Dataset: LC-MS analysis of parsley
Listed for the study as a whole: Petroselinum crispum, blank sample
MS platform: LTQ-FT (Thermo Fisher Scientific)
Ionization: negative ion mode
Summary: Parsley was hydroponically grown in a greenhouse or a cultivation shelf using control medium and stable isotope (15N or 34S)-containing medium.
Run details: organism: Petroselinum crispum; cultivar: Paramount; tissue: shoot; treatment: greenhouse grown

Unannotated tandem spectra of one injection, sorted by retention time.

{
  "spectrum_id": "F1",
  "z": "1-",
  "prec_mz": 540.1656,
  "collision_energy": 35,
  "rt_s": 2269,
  "mass": [272.0400,254.0628,522.2383,306.2097,411.1955,179.1392,493.2000,210.1301,189.0796,521.4083,288.1011,267.1553,495.2391],
  "y": [1.000,0.435,0.318,0.205,0.164,0.134,0.084,0.081,0.052,0.052,0.041,0.035,0.033]
}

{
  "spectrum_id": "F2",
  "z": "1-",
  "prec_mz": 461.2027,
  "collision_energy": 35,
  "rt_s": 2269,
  "mass": [293.0580,294.1733,233.0405,234.1357,191.0483,444.2978,443.3020,148.9795,160.9546,329.0997,347.2574],
  "y": [1.000,0.495,0.310,0.156,0.156,0.151,0.104,0.102,0.071,0.048,0.033]
}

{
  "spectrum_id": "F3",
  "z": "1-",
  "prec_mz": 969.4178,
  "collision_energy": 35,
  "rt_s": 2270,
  "mass": [593.0922,836.3051,793.6516,936.5175,799.7578,507.1385],
  "y": [1.000,0.521,0.487,0.241,0.209,0.160]
}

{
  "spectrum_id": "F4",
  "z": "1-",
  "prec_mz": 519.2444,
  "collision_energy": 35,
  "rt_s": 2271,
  "mass": [293.1108,343.2186,233.0080,501.3382,387.2313,357.1742,191.0395,428.9613,475.1542,161.0548,225.1292,193.0144,179.0672,399.1532,457.2419,365.2519,207.1742,325.3879,486.9405,401.1964,369.1622,356.1769,189.2426,483.3001,214.9187,433.2215,149.0707,310.8343],
  "y": [1.000,0.928,0.880,0.800,0.752,0.469,0.270,0.235,0.224,0.214,0.200,0.142,0.124,0.106,0.104,0.101,0.078,0.055,0.051,0.049,0.048,0.047,0.047,0.045,0.044,0.043,0.043,0.042]
}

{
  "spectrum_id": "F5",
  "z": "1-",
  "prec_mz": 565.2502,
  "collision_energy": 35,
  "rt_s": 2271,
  "mass": [520.4102,547.2222,548.2180,385.3314,433.2109,522.2896,402.9921,389.3488,518.3581,201.1507,390.0939,532.2961,475.9841,359.2097,382.2471,404.2148,530.2559,434.2505,448.5168,249.2784,331.1827,478.2326,506.2975,486.1320,458.1050,503.2891],
  "y": [1.000,0.499,0.434,0.291,0.157,0.146,0.140,0.121,0.098,0.077,0.072,0.067,0.066,0.063,0.062,0.054,0.052,0.049,0.045,0.044,0.043,0.042,0.038,0.035,0.035,0.031]
}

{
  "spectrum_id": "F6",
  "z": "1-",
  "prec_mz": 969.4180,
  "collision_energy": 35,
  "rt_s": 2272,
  "mass": [837.2592,589.4553],
  "y": [1.000,0.732]
}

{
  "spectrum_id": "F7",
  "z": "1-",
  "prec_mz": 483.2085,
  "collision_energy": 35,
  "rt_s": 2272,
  "mass": [464.3554,465.3067,437.1968,351.3126,423.2195,354.0444,307.1471,321.3708,175.0196,303.2510,161.0640,302.3640,447.3331,222.9681,156.9225,320.3743,421.4607,403.3495,319.2553,299.0558],
  "y": [1.000,0.810,0.608,0.390,0.349,0.209,0.182,0.143,0.123,0.118,0.111,0.106,0.073,0.067,0.064,0.061,0.060,0.042,0.032,0.031]
}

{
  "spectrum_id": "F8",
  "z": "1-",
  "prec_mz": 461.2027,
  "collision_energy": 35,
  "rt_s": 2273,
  "mass": [293.1068,233.0919,443.1784,191.0999,148.8358,161.0724],
  "y": [1.000,0.331,0.151,0.113,0.106,0.056]
}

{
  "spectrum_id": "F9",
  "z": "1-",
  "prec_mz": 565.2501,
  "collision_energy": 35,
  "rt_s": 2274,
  "mass": [520.3366,547.2757,522.2460,548.2881,385.2344,518.3322,390.2983,532.3023,355.1611,519.1780,530.3934,482.4888,382.3935,362.0668,200.9670,433.3386,389.2955,404.1868,303.9731,479.1832,536.3090,271.9682,447.3268,434.2414,504.2328],
  "y": [1.000,0.316,0.287,0.214,0.213,0.107,0.084,0.081,0.080,0.072,0.067,0.063,0.062,0.059,0.058,0.049,0.045,0.043,0.040,0.038,0.036,0.033,0.032,0.032,0.032]
}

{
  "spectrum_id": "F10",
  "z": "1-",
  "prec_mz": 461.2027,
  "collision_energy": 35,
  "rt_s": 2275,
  "mass": [293.1350,232.9960,443.3341,191.1313,148.9592,160.9563,367.2737],
  "y": [1.000,0.352,0.129,0.107,0.101,0.058,0.032]
}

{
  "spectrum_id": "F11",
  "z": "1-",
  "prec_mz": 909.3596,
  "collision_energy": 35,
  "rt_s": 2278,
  "mass": [777.1693,609.2661,445.1690,699.3263,763.5708,535.0001,747.7542,450.0182,865.5912,776.1541,547.0766,488.0614],
  "y": [1.000,0.659,0.466,0.362,0.220,0.209,0.144,0.134,0.134,0.123,0.091,0.090]
}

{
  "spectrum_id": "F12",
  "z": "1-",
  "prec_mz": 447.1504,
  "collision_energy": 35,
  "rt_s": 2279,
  "mass": [402.1680],
  "y": [1.000]
}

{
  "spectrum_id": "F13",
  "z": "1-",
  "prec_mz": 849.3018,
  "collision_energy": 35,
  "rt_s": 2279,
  "mass": [831.2095,805.2650,507.3784,813.3766,447.2211,789.8382,741.3324,493.3151,759.1905,829.2021,535.3813,673.4881,446.4106,421.2856,549.2910,387.4503,701.5132,643.3829,417.6774,714.4045,763.2974,621.5540,575.0301,717.2460,441.0681,828.5098,475.5429,654.4271],
  "y": [1.000,0.807,0.624,0.557,0.483,0.401,0.400,0.378,0.365,0.302,0.243,0.199,0.187,0.184,0.178,0.171,0.161,0.158,0.153,0.153,0.152,0.146,0.145,0.140,0.135,0.134,0.133,0.133]
}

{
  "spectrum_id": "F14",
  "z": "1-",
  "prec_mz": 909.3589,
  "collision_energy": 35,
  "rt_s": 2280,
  "mass": [777.1956,778.7749,891.0040,803.2958,778.0934,513.1050,460.8475,757.1904,373.1450,477.3555,560.2840,389.2021],
  "y": [1.000,0.635,0.612,0.518,0.510,0.481,0.420,0.333,0.323,0.218,0.163,0.134]
}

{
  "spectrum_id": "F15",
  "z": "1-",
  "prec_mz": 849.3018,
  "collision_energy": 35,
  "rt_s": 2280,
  "mass": [806.3757,830.4310,832.3586,719.8527,808.4099,688.3852,814.3833,514.3018,485.4280,718.0982,762.2744,669.6302,731.6724,620.8093,565.4675,390.6830,744.5266,441.2202,304.1553,606.5749,786.8231,642.2754,820.1243,486.2645,455.0525,628.4516,482.2969,651.5542],
  "y": [1.000,0.322,0.299,0.217,0.217,0.168,0.147,0.147,0.146,0.143,0.143,0.141,0.133,0.132,0.125,0.122,0.082,0.082,0.077,0.077,0.072,0.072,0.067,0.062,0.062,0.062,0.057,0.052]
}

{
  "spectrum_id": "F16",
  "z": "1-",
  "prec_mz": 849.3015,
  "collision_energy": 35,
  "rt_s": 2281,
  "mass": [829.3226,804.8961,831.2626,717.4813,485.1081,578.3008,787.7542,543.2683,465.0986,579.4293,285.8414,459.3046,571.3561,805.7173,652.2941,638.6362,441.4323,759.3263,801.2795,505.1077,659.2054,429.0924,500.8423,686.4539,648.3963,358.9664,673.8692,555.4836],
  "y": [1.000,0.710,0.690,0.428,0.247,0.243,0.217,0.208,0.186,0.179,0.176,0.175,0.162,0.140,0.139,0.135,0.130,0.113,0.113,0.102,0.102,0.098,0.093,0.084,0.080,0.078,0.074,0.072]
}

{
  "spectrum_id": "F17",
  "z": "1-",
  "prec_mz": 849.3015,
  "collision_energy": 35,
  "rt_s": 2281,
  "mass": [674.5665,806.1965,832.4774,688.2197,716.7925,830.4146,721.3980,400.3511,501.9500,519.2579,763.3754,833.4280,718.3543,342.1539,569.4295,387.8841,731.9180,389.2231,486.0344,818.8718,626.3823,586.4865,525.2167,670.1968,687.2250,724.1522,578.0517,508.1888],
  "y": [1.000,0.758,0.574,0.231,0.161,0.150,0.133,0.119,0.119,0.114,0.113,0.102,0.092,0.089,0.080,0.077,0.076,0.075,0.075,0.067,0.062,0.062,0.058,0.057,0.054,0.054,0.054,0.045]
}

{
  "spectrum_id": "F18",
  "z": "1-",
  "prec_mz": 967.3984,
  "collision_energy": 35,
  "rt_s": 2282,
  "mass": [835.3820,949.4202,791.4016,725.1458,845.2084,548.9510,505.1844],
  "y": [1.000,0.823,0.215,0.199,0.160,0.147,0.122]
}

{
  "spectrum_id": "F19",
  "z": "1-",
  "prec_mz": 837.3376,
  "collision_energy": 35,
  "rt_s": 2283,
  "mass": [793.3463,818.7781,675.0896,401.3771,790.8965,731.4481,776.9384,509.0715,355.2454,819.5302,775.1361,475.2629,685.5432,446.5482,523.3372,801.2407,657.3455,719.2001,435.0222,375.1219,444.2765,634.3107,583.8162,480.2203,561.4831,333.0408,795.3438,802.3697],
  "y": [1.000,0.418,0.399,0.302,0.260,0.238,0.210,0.183,0.175,0.174,0.142,0.137,0.136,0.136,0.132,0.128,0.121,0.120,0.115,0.115,0.104,0.094,0.088,0.087,0.083,0.082,0.078,0.077]
}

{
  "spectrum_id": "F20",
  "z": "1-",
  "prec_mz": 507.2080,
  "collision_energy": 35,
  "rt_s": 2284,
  "mass": [461.2806],
  "y": [1.000]
}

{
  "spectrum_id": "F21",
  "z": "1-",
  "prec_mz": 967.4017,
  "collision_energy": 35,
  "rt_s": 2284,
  "mass": [835.3452,697.2652,847.4411,546.9805,683.6323,877.5521,717.3312,316.9027,789.0716,949.2083,923.8112],
  "y": [1.000,0.593,0.350,0.342,0.306,0.297,0.264,0.263,0.178,0.149,0.135]
}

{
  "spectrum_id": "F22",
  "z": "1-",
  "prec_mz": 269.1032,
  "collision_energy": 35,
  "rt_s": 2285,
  "mass": [160.9872,225.1562,149.0707,201.1416,101.0604,112.9454,159.0150,150.9968,185.0698,227.0946,181.0657,223.8322,176.0756,253.0187,85.0809],
  "y": [1.000,0.609,0.172,0.160,0.153,0.145,0.135,0.113,0.083,0.071,0.063,0.048,0.042,0.036,0.035]
}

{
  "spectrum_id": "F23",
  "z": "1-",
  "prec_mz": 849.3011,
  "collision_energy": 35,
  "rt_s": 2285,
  "mass": [720.2043,689.4966,675.0433,831.5687,648.7524,762.3188,821.5162,587.1833,283.1422,833.0798,811.1686,719.4855,418.1796,486.2727,748.8132,551.4631,630.2165,454.2158,484.3327,770.8549,749.4564,264.2525,402.0695,631.2318,718.2548,807.3320,815.0019,441.3751],
  "y": [1.000,0.552,0.476,0.454,0.426,0.332,0.304,0.275,0.272,0.260,0.259,0.243,0.228,0.217,0.209,0.209,0.209,0.191,0.186,0.178,0.176,0.162,0.146,0.132,0.130,0.122,0.122,0.122]
}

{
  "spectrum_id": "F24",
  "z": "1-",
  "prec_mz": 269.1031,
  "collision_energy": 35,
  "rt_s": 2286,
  "mass": [161.0308,100.9325,158.9852,112.9719,225.1096,142.9580],
  "y": [1.000,0.162,0.109,0.099,0.063,0.060]
}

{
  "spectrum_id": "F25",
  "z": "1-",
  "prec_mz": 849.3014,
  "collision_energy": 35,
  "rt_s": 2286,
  "mass": [829.0180,720.2050,484.2163,807.2686,283.1263,791.5533,803.3224,737.3246,510.3686,719.5808,509.1889,555.2745,689.0626,833.1742,779.2260,671.2845,432.2529,467.1897,452.9522,391.8781,761.3262,721.6761,355.0665,321.3912,693.1121,591.2497,587.0677,508.2444],
  "y": [1.000,0.660,0.656,0.649,0.500,0.479,0.392,0.364,0.330,0.315,0.277,0.266,0.260,0.236,0.215,0.206,0.177,0.161,0.154,0.154,0.131,0.124,0.124,0.111,0.109,0.102,0.101,0.073]
}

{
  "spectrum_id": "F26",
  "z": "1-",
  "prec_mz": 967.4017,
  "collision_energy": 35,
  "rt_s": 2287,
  "mass": [486.3105,733.7065,463.5274,950.2014,660.9044,424.4762,853.5069,636.9375,570.4575,847.3892,933.9850],
  "y": [1.000,0.804,0.538,0.424,0.406,0.309,0.291,0.273,0.236,0.226,0.206]
}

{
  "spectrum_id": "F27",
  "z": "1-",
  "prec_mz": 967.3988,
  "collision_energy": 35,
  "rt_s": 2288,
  "mass": [950.2736,566.4764,846.9302,894.2796,817.4504,938.4004,744.5392,616.2640,836.4947,674.2386,788.4109,389.1555],
  "y": [1.000,0.752,0.595,0.565,0.515,0.465,0.465,0.461,0.460,0.373,0.368,0.238]
}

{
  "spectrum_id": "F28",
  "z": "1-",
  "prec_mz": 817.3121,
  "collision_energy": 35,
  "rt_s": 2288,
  "mass": [355.0384,697.2291,461.1782,798.9542,723.2042,773.2170,641.4339,455.1025,475.2444,653.4708,401.1318,340.3462,780.2736,684.2183,781.3616,730.8745,701.0563,552.0846,313.2893,755.6924,783.2944,691.3276,660.3589,474.4976,717.3220,769.5385,651.6019,599.7358],
  "y": [1.000,0.598,0.424,0.193,0.137,0.127,0.098,0.066,0.062,0.058,0.057,0.056,0.053,0.045,0.043,0.043,0.042,0.042,0.042,0.042,0.040,0.039,0.038,0.037,0.036,0.035,0.032,0.031]
}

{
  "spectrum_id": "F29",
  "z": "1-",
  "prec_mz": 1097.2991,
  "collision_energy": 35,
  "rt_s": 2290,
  "mass": [751.5060,655.4779,481.4172,485.2528,1078.3031],
  "y": [1.000,0.709,0.517,0.385,0.302]
}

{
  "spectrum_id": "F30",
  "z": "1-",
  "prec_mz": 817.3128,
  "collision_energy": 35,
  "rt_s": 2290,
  "mass": [355.1423,461.2170,773.3461,697.1340,401.0701,641.2783,611.0771,370.9526,686.1439,525.0620,730.3939,798.9584,723.2269,755.0389,655.4491,799.6497,797.9695],
  "y": [1.000,0.289,0.196,0.169,0.116,0.100,0.085,0.077,0.075,0.073,0.065,0.062,0.061,0.060,0.056,0.046,0.043]
}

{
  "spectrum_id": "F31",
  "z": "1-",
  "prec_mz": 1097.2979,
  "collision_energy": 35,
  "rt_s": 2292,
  "mass": [993.2803,911.3068,611.4241],
  "y": [1.000,0.711,0.646]
}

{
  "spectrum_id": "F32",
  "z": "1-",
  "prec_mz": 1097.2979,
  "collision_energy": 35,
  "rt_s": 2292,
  "mass": [1067.4249,1068.0441,948.0693,929.5804,1050.4558,617.8934,1068.6941,729.0794],
  "y": [1.000,0.639,0.471,0.448,0.448,0.447,0.287,0.287]
}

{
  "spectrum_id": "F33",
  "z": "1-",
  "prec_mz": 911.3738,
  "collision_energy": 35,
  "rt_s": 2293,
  "mass": [729.3999,761.2043,749.0643,659.7411,447.3397,388.9321,705.1184],
  "y": [1.000,0.769,0.696,0.541,0.538,0.486,0.326]
}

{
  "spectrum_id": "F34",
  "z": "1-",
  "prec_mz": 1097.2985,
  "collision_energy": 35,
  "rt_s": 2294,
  "mass": [752.2126,1054.4725,487.0573,741.3483,1064.2312,804.1666,696.4117,811.9174],
  "y": [1.000,0.843,0.838,0.738,0.638,0.629,0.376,0.376]
}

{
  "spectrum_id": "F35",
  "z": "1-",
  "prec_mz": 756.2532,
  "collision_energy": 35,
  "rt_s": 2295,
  "mass": [610.2645,663.3517,645.4723,664.3459,619.3510,736.9830,695.2054,726.3800,567.4258,332.2276,419.9885,682.5552,285.2036,505.4812,576.0112,603.0024,652.1879,712.5037,629.8865,594.4105,601.7437,553.3408,711.1162,496.4901,284.1490,395.1289,276.0632,298.9360],
  "y": [1.000,0.826,0.562,0.407,0.394,0.350,0.213,0.206,0.205,0.169,0.155,0.155,0.152,0.132,0.131,0.128,0.128,0.126,0.124,0.121,0.116,0.101,0.100,0.098,0.097,0.096,0.092,0.088]
}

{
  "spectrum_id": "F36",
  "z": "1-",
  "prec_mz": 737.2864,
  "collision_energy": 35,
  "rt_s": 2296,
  "mass": [575.2089,439.3217,719.5640,606.1880,523.1675,452.3355,657.4056,561.3644,547.2314,693.1202,557.3727],
  "y": [1.000,0.786,0.784,0.717,0.621,0.556,0.422,0.390,0.364,0.300,0.268]
}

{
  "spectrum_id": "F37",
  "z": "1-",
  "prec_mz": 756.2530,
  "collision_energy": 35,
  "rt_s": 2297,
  "mass": [610.2640,664.2644,738.4094,663.3833,737.4439,609.5023,696.3079,277.3368,327.1414,592.2947,405.8499,689.5427,714.1321,242.2181,508.2813,681.5103,496.1135,685.4637,383.9919,470.3741,477.9753,286.1481,399.8061,682.6085,368.1942,504.4435,487.3936,419.9289],
  "y": [1.000,0.791,0.768,0.539,0.478,0.441,0.387,0.276,0.248,0.246,0.228,0.213,0.195,0.182,0.182,0.176,0.162,0.156,0.144,0.131,0.123,0.112,0.105,0.099,0.092,0.092,0.086,0.080]
}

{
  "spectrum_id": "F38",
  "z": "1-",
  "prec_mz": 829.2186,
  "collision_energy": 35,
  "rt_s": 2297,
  "mass": [623.1909,299.0850,313.0818,298.1884,284.1659,283.1214,341.1010,605.2264,255.1754,515.1735,239.9757,371.0900,265.1526,637.2426,427.2495,239.0253],
  "y": [1.000,0.976,0.170,0.135,0.110,0.103,0.095,0.084,0.077,0.073,0.054,0.043,0.040,0.034,0.033,0.031]
}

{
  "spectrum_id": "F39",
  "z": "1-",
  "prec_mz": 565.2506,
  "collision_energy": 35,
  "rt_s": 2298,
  "mass": [519.3674,269.0897,270.1485,403.2217,518.3769,547.1382,343.0836,271.2049,521.3312,445.2032,432.0361,427.1188,431.2391,389.2091],
  "y": [1.000,0.245,0.244,0.209,0.135,0.116,0.115,0.113,0.075,0.053,0.042,0.038,0.038,0.032]
}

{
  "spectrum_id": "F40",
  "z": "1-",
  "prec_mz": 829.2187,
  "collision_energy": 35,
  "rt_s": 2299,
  "mass": [623.1489,299.0446,313.0881,284.0950,298.0752,283.1033,341.1189,515.2928,255.1234,605.1286,239.0933,240.0583,265.1118],
  "y": [1.000,0.941,0.147,0.108,0.095,0.089,0.084,0.060,0.055,0.049,0.044,0.036,0.031]
}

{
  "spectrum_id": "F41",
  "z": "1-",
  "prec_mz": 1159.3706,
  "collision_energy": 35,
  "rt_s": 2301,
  "mass": [1124.5917,1110.7798,785.1240,463.2332,696.5126,715.5162],
  "y": [1.000,0.786,0.676,0.556,0.553,0.271]
}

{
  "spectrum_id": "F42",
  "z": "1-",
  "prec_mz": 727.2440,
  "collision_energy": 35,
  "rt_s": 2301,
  "mass": [565.1433,709.2389,679.2961,667.1981,551.3531,623.1201,591.3254,523.3387,707.9238,505.0004,685.4735,278.9437,331.3259,348.8223,444.9967,683.4883,357.1611,340.9748,481.1699],
  "y": [1.000,0.526,0.189,0.123,0.103,0.102,0.074,0.067,0.067,0.061,0.059,0.050,0.046,0.045,0.043,0.043,0.043,0.039,0.038]
}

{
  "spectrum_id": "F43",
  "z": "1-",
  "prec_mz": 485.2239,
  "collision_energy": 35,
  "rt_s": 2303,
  "mass": [439.2351],
  "y": [1.000]
}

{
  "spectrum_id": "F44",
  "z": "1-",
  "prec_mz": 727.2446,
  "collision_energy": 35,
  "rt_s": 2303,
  "mass": [565.2935,553.4492,683.2086,708.4803,526.3979,697.3218,523.3098,709.4140,690.4007,691.2850,547.2307,620.3437,551.3040,571.3985,233.1921,481.4796,593.6266,371.2034,503.3214,508.3348,562.9744,389.2768],
  "y": [1.000,0.589,0.455,0.452,0.304,0.279,0.208,0.191,0.172,0.151,0.145,0.128,0.109,0.107,0.096,0.092,0.090,0.090,0.083,0.083,0.077,0.058]
}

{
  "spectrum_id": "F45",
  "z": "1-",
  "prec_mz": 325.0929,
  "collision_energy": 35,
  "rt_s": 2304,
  "mass": [160.9314,118.9893,162.9737,101.0601,112.9862,158.9951,142.9977],
  "y": [1.000,0.464,0.199,0.179,0.170,0.117,0.063]
}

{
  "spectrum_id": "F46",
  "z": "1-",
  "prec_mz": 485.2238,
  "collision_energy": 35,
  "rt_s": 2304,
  "mass": [439.2289],
  "y": [1.000]
}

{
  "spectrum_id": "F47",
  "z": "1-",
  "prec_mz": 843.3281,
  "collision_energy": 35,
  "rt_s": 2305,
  "mass": [325.1237,517.3110,516.3492,681.3834,667.4172,680.2476,519.2182],
  "y": [1.000,0.261,0.087,0.075,0.070,0.031,0.031]
}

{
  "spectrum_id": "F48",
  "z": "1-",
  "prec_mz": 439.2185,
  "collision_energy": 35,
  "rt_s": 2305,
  "mass": [307.2158,160.9751],
  "y": [1.000,0.087]
}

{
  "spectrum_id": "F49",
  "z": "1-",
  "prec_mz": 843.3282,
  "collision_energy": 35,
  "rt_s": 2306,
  "mass": [325.1834,517.2292,516.0367,681.3990,667.4607,379.1478,825.1631,549.1910],
  "y": [1.000,0.345,0.077,0.064,0.063,0.056,0.051,0.044]
}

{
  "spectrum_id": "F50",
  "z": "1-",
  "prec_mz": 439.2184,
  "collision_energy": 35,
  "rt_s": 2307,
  "mass": [307.1375,161.0359],
  "y": [1.000,0.078]
}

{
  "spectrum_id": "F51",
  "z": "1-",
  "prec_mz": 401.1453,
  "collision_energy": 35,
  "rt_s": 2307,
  "mass": [269.1132,160.9061,233.1291,293.0541],
  "y": [1.000,0.206,0.084,0.065]
}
